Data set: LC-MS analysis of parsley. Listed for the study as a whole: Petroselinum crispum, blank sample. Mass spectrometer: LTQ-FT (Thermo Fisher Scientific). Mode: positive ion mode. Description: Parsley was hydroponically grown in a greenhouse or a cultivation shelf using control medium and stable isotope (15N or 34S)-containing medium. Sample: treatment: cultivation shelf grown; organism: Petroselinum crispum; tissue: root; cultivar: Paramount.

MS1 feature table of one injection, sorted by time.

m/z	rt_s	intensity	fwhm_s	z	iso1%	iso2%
389.2476	6109	6.7e4	12	1	23	-
592.5486	6109	4.8e4	18	1	42	-
425.2833	6109	2.9e4	26	-	-	-
762.3492	6111	7.5e4	12	1	65	-
552.8692	6111	6.6e4	20	-	-	-
482.4053	6111	5.0e4	25	-	-	-
502.6081	6111	4.4e4	10	-	-	-
789.7986	6111	4.3e4	16	-	-	-
487.3609	6111	3.4e4	18	-	-	-
394.9120	6111	3.3e4	32	-	-	-
1105.7032	6111	3.1e4	19	-	-	-
921.4392	6111	2.9e4	23	-	-	-
705.5261	6115	3.1e4	56	-	-	-
614.3255	6117	5.9e4	8	-	-	-
552.8933	6117	5.5e4	8	-	-	-
1017.8137	6119	2.9e4	104	-	-	-
614.2859	6123	7.2e4	7	-	-	-
691.0683	6123	6.7e4	7	-	-	-
407.2582	6123	6.5e4	13	1	36	-
552.8580	6123	6.0e4	7	-	-	-
456.3111	6123	4.9e4	9	1	32	-
502.6006	6123	3.9e4	7	-	-	-
789.7870	6123	3.7e4	7	-	-	-
614.2748	6123	3.4e4	9	-	-	-
552.8490	6123	3.2e4	12	-	-	-
394.9038	6123	2.9e4	11	-	-	-
1288.1753	6126	4.3e4	100	-	-	-
502.6257	6128	3.8e4	15	-	-	-
691.1059	6130	6.5e4	17	-	-	-
614.3361	6130	4.0e4	17	-	-	-
789.8355	6130	4.0e4	21	-	-	-
614.3249	6132	7.2e4	20	-	-	-
691.1168	6132	6.4e4	17	-	-	-
502.6307	6132	4.1e4	21	-	-	-
614.3017	6134	6.5e4	26	-	-	-
762.4150	6136	3.4e4	10	-	-	-
394.9210	6136	3.3e4	30	-	-	-
552.9009	6140	4.6e4	18	-	-	-
502.6387	6140	3.1e4	22	-	-	-
643.5882	6142	8.9e4	94	1	40	-
